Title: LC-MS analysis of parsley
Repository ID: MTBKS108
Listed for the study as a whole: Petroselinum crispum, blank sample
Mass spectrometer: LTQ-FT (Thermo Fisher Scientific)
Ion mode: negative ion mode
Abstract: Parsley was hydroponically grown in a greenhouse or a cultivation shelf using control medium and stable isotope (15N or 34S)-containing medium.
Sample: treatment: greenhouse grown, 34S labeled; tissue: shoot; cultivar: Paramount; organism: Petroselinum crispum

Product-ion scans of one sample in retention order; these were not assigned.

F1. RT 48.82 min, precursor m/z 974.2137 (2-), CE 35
strong (>30%): 315.715 394.649 409.276 480.436 613.884 690.630 920.852 1578.504 1690.161 1841.633
medium (5-30%): 320.618 437.683 441.801 487.312 526.383 541.797 569.529 677.190 677.709 736.305 747.516 938.098 1105.269 1167.968 1168.673 1246.348 1276.780 1278.469 1301.158 1302.214 1312.951 1374.614 1385.895 1602.328 1689.049 1694.076

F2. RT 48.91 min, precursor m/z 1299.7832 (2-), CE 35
strong (>30%): 409.271 480.451 613.905 1543.720 1682.170 1841.677 1987.944
medium (5-30%): 381.008 381.832 416.103 416.142 555.017 581.422 581.762 612.822 649.616 650.196 689.506 742.093 909.609 1066.490 1067.216 1067.731 1206.986 1542.396 1606.321 1699.657 1762.723 1981.187 1981.829 1982.270 1984.078 1985.832

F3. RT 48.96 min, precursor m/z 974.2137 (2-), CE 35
strong (>30%): 267.152 409.273 480.439 613.886 1519.837 1543.836
medium (5-30%): 350.140 408.927 409.048 409.108 411.272 411.483 484.462 484.602 513.403 526.227 532.471 552.134 581.567 587.183 613.560 650.228 717.688 718.223 765.814 823.089 850.583 860.256 860.544 1011.231 1028.792 1029.625 1053.516 1053.966

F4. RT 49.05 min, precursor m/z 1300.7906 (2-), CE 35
strong (>30%): 356.447 409.258 435.427 480.443 613.893 690.622 1047.955 1841.573 1987.953 1991.499
medium (5-30%): 359.047 433.053 433.244 554.140 554.219 554.432 603.267 613.688 614.055 648.807 788.788 1091.318 1091.824 1535.496 1973.988 1986.703

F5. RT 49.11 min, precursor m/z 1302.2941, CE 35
strong (>30%): 380.973 380.998 388.342 395.798 409.267 425.012 425.104 452.326 480.444 539.732 649.377 649.633 650.268 690.642 804.848 840.344 848.193 920.835 922.461 975.018 1016.184 1103.811 1177.682
medium (5-30%): 380.936 388.470 415.673 424.935 581.714 697.280 803.675 849.432 996.986

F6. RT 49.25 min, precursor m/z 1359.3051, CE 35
strong (>30%): 409.273 480.454 613.904 690.652
medium (5-30%): 385.254 385.336 502.449 581.735 613.599 613.707 647.831 647.979 690.873 1004.822 1127.670

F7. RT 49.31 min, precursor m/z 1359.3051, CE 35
strong (>30%): 409.270 425.017 480.449 690.634 850.022 920.837
medium (5-30%): 480.397 581.785 635.144 635.962 678.139 1086.784 1087.577 1089.132

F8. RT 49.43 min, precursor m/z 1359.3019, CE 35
strong (>30%): 409.269 480.460 526.226 613.869 613.939 690.643 813.960 850.018 850.247 891.627 920.813 927.016 1004.556
medium (5-30%): 502.039 526.474 547.207 547.430 649.261 789.013 814.125 891.379

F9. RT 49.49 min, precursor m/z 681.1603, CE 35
strong (>30%): 636.166
medium (5-30%): 480.449 650.012
weak (<5%): 409.269 613.900 635.159 637.174

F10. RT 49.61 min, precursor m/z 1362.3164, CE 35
strong (>30%): 480.454 613.912 690.656 920.852
medium (5-30%): 409.064 409.258 409.309 513.880 514.037 526.297 613.448 767.583 767.844 789.659 960.371 960.837 960.964 1038.553 1239.698

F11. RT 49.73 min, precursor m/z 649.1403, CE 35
strong (>30%): 315.734 409.282 480.465 613.931
medium (5-30%): 182.063 182.096 206.817 230.832 285.183 285.227 304.721 325.840 325.900 325.957 326.948 365.658 415.673 429.279 470.657 470.704 470.761 470.868 519.635 529.154 529.246 574.216 574.392 625.172 636.390 636.555 642.366 642.879

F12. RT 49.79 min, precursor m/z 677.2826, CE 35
strong (>30%): 315.733 409.280 480.459 613.915
medium (5-30%): 188.883 243.240 268.709 380.795 380.908 395.017 411.281 411.416 411.447 415.303 424.914 425.021 435.307 467.811 467.965 480.354 480.520 495.031 501.920 502.186 526.422 581.506 649.419

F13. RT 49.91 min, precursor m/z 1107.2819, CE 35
strong (>30%): 480.463 613.917 690.656 850.047
medium (5-30%): 315.730 334.830 380.988 393.209 398.331 457.405 457.450 525.986 526.141 581.449 591.227 591.339 591.498 619.366 650.183 650.335 849.824 928.819

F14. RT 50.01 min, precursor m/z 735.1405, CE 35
strong (>30%): 409.263 472.866 480.442 480.458 613.903 690.640
medium (5-30%): 200.891 206.022 211.235 225.261 246.938 249.854 280.318 305.258 334.852 356.436 373.078 373.274 374.923 380.894 399.223 437.847 450.855 460.421 463.417 501.594 501.864 526.336 537.210 538.506 577.326 581.455 613.547 672.141 690.840 720.899

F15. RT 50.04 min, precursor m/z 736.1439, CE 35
strong (>30%): 647.161 648.164
medium (5-30%): 649.169
weak (<5%): 587.141 605.152

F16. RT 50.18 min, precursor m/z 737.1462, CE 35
strong (>30%): 334.872 409.266 480.430 480.470 552.488 613.888 613.931 690.641
medium (5-30%): 213.017 227.037 229.162 235.244 236.251 241.901 247.075 249.807 255.290 255.878 260.726 280.189 381.059 390.787 436.965 442.032 467.997 474.329 477.088 524.591 552.401 561.959 627.981 628.765 628.964 629.144 649.861 702.575

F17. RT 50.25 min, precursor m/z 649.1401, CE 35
strong (>30%): 409.276 589.147 590.150 607.160 608.160 613.907
medium (5-30%): 175.181 218.270 238.980 297.035 315.728 356.394 361.895 361.927 406.747 406.863 406.920 411.719 473.278 480.451

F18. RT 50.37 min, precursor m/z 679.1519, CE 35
strong (>30%): 306.956 329.093 334.852 381.064 409.283 425.009 441.999 480.458 526.238 613.902 650.057
medium (5-30%): 182.060 189.072 222.082 222.125 229.146 229.160 230.101 230.188 245.961 396.877 480.312 484.579 525.963 526.129 526.355 552.631 581.729 588.671 607.663 607.826 613.037

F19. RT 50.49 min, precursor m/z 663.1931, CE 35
strong (>30%): 245.941 315.732 432.141 432.306 466.290 480.456 526.280 552.306 589.672 613.920 627.468
medium (5-30%): 293.721 293.793 305.945 380.938 429.926 526.128

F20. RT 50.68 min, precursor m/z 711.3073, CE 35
strong (>30%): 667.320
medium (5-30%): 409.277 613.905 650.386 668.396 690.650
weak (<5%): 207.970 334.854 410.899 419.001 431.961 479.136 480.471 585.230 669.401 672.264 692.274

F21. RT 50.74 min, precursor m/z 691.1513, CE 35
strong (>30%): 409.279 613.918
medium (5-30%): 214.177 278.824 371.990 372.147 445.724 445.826 446.000 525.974 552.367 592.800 592.918 593.080 593.214 614.018 646.844 662.744

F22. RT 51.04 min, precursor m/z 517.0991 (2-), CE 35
strong (>30%): 164.195 315.743 409.278 613.918 637.510 709.937 975.066
medium (5-30%): 150.660 151.221 153.180 155.885 162.807 179.392 184.731 184.739 197.331 252.865 252.902 259.644 284.249 284.288 293.951 327.113 419.039 439.178 445.245 453.720 553.432 602.843 637.654 655.106 655.632 655.736 776.642 916.699 979.790

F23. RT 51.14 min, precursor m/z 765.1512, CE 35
strong (>30%): 409.288 613.933 677.174 690.663
medium (5-30%): 223.253 233.258 267.213 269.102 276.730 276.763 276.797 285.209 292.162 331.081 338.066 348.217 356.384 381.078 381.169 437.733 465.310 465.363 489.210 491.577 502.731 541.326 544.958 604.538 604.836 614.204 677.694 681.576 690.098 690.326 731.327 731.441

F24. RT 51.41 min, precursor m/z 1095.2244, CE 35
strong (>30%): 315.716 409.261 613.889
medium (5-30%): 335.104 396.978 397.058 408.096 442.134 510.436 518.513 525.906 526.208 540.205 540.498 552.233 613.425 622.106 691.333 749.311 749.799 863.565 864.160 912.579 912.978

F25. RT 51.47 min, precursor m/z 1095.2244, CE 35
strong (>30%): 315.723 409.265 613.899 690.651
medium (5-30%): 334.828 334.873 356.395 388.863 420.350 427.232 526.060 526.449 581.676 633.171 649.230 649.836 686.241 705.917 837.904 863.273 863.912 919.429 920.438

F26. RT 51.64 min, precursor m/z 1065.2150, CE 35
strong (>30%): 381.026 390.410 396.261 409.250 409.279 460.417 552.531 581.552 613.860 613.930 650.037 690.644 740.085 769.507 920.836
medium (5-30%): 334.843 356.368 466.342 509.880 546.635 581.121 595.548 595.978 613.567 674.661 740.227 740.405 789.839 920.591 985.572

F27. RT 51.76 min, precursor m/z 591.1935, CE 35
strong (>30%): 315.749 415.234 445.135
medium (5-30%): 250.898 251.060 298.121 298.147 345.752 399.869 399.914 405.151 405.190 405.356 409.285 409.321 415.039 415.290 415.389 438.672 500.509 526.304 542.200 555.524 581.520

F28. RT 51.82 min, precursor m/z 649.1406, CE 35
strong (>30%): 589.159 613.900
medium (5-30%): 166.103 195.037 199.957 221.100 226.234 246.130 272.010 276.921 276.964 277.003 303.717 315.728 334.849 335.784 335.851 413.365 413.392 460.793 473.149 473.278 548.709 551.896 552.042 581.223 590.776 602.474 613.628

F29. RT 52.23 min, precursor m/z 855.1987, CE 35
strong (>30%): 254.169 264.177 315.716 315.730 434.178 442.041 450.653 613.894 727.728 741.731
medium (5-30%): 225.791 316.196 321.303 321.358 321.390 329.940 339.353 352.860 352.914 378.440 381.180 381.217 434.300 450.701 451.384 500.671 513.706 526.837 600.172 717.299 717.637 727.411 727.553 736.713 769.878 770.151

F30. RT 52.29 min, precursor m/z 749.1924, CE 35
strong (>30%): 217.749 219.912 224.093 230.212 231.224 233.088 233.183 252.017 256.730 275.173 275.953 276.256 281.138 318.140 330.921 350.787 372.039 372.110 387.220 406.877 409.267 424.995 435.143 435.270 451.203 496.261 508.414 516.436 542.388 584.154 586.899 586.985 587.171 596.374 625.648 625.865

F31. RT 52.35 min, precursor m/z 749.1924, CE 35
strong (>30%): 705.205 706.209
medium (5-30%): 587.142 661.180 662.184 687.196 688.199 707.213
weak (<5%): 588.146 663.191

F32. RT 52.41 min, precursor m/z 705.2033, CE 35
strong (>30%): 409.281 412.327 489.802 613.905
medium (5-30%): 247.265 263.272 263.288 273.014 273.109 315.730 381.068 405.964 406.045 412.290 412.438 441.873 490.087 511.013 511.344 514.501 547.243 552.732 570.187 581.657

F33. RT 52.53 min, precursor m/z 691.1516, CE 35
strong (>30%): 315.733 364.055 409.280 442.205 475.134 526.158 606.171 658.218 659.230
medium (5-30%): 223.164 223.188 229.769 257.276 263.703 364.159 441.828 445.709 475.024 475.198 479.479 480.309 484.386 608.523 676.798 677.121

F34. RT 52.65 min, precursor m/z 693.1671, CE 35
strong (>30%): 409.270 517.302 613.904 675.272
medium (5-30%): 189.879 237.282 261.094 315.725 334.683 356.158 356.804 356.881 356.996 434.730 448.815 479.436 479.577 480.296 480.490 493.506 516.945 517.555 525.971 526.267 541.180 550.941 552.277 552.357 581.413 613.993 634.018 634.392 674.606 675.491

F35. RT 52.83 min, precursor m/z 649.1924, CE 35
strong (>30%): 313.072 607.168
medium (5-30%): 298.048 314.075 355.082 517.136 589.157 608.172
weak (<5%): 297.041 299.056 327.087 356.086 473.276 590.162 613.894

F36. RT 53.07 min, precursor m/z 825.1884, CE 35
strong (>30%): 315.715 409.276 613.884
medium (5-30%): 249.116 249.137 277.015 277.122 334.877 370.018 380.382 392.398 409.238 441.830 519.652 519.763 519.866 519.985 526.054 541.463 581.686 581.858 584.230 607.653 608.131 608.184 628.302 638.098 638.453 696.239 696.943 751.970 795.134 795.425 795.917

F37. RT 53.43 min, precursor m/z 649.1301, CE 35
strong (>30%): 473.276
medium (5-30%): 313.072 455.266 607.175 613.903 631.281
weak (<5%): 186.208 262.925 262.961 263.773 263.797 263.813 312.997 313.109 334.840 339.027 455.221 472.010 472.150 473.011 473.179 473.908 487.735 531.835 552.735 559.540 581.446 607.055

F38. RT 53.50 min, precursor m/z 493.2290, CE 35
strong (>30%): 447.224
weak (<5%): 331.249

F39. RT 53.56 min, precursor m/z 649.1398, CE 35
strong (>30%): 313.071 473.276 613.892
medium (5-30%): 180.155 242.928 279.759 279.815 299.906 315.684 315.722 315.763 328.789 328.847 328.909 334.786 363.237 381.670 385.814 385.859 385.918 404.040 425.002 431.697 431.749 441.838 448.753 473.418 526.341 588.826 589.293 607.164 613.591 637.018

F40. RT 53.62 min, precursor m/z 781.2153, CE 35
strong (>30%): 587.141 739.190
medium (5-30%): 409.271 605.151 613.910 617.150 693.205 721.177 737.231 737.367
weak (<5%): 216.983 224.839 230.811 271.138 271.193 279.186 313.681 335.896 381.025 409.285 425.021 436.912 489.560 489.825 524.290 526.233 585.904 587.360 602.279 613.748 667.795 692.193 720.907 736.203
